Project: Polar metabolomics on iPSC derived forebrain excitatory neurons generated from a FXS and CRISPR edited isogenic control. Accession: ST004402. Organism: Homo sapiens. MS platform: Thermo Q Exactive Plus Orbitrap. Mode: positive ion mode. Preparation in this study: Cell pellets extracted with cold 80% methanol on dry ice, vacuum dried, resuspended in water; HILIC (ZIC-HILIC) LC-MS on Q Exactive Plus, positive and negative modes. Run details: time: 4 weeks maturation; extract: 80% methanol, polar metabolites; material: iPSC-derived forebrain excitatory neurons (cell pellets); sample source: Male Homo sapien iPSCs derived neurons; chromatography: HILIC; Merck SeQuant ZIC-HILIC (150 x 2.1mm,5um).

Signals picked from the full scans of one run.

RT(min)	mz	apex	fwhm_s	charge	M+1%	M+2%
0.46	159.100	3.6e4	13	-	-	-
0.46	188.129	3.6e4	19	-	-	-
0.46	169.142	3.5e4	20	-	-	-
0.49	159.121	3.1e4	12	-	-	-
0.49	122.081	2.9e4	15	-	-	-
0.51	106.087	2.1e5	105	-	-	-
0.51	135.080	3.6e4	42	-	-	-
0.51	177.102	3.6e4	28	-	-	-
0.51	101.060	3.3e4	10	-	-	-
0.54	152.082	2.3e5	112	-	-	-
0.54	178.061	3.9e4	29	-	-	-
0.54	663.453	3.6e4	17	-	-	-
0.54	221.103	3.0e4	12	-	-	-
0.56	139.087	1.7e5	111	-	-	-
0.56	131.060	8.4e4	105	-	-	-
0.56	152.093	3.8e4	26	-	-	-
0.56	149.107	3.5e4	19	-	-	-
0.56	119.061	3.5e4	19	-	-	-
0.56	336.133	3.3e4	16	-	-	-
0.58	138.066	2.3e5	112	-	-	-
0.58	208.023	8.3e4	39	-	-	-
0.58	159.076	5.6e4	83	-	-	-
0.58	119.049	4.5e4	31	-	-	-
0.58	180.129	4.4e4	39	-	-	-
0.58	160.087	4.3e4	45	-	-	-
0.58	152.118	4.0e4	49	-	-	-
0.58	106.065	4.0e4	61	-	-	-
0.58	203.184	3.8e4	28	-	-	-
0.58	148.116	3.3e4	20	-	-	-
0.58	83.086	3.2e4	45	-	-	-
0.58	113.035	3.2e4	10	-	-	-
0.58	139.061	2.8e4	13	-	-	-
0.61	85.077	3.5e5	111	-	-	-
0.61	192.124	3.5e4	32	-	-	-
0.61	224.114	3.4e4	22	-	-	-
0.61	272.185	2.6e4	15	-	-	-
0.63	112.112	1.9e5	111	-	-	-
0.63	118.091	8.6e4	76	-	-	-
0.63	173.071	3.6e4	45	-	-	-
0.63	181.133	3.3e4	20	-	-	-
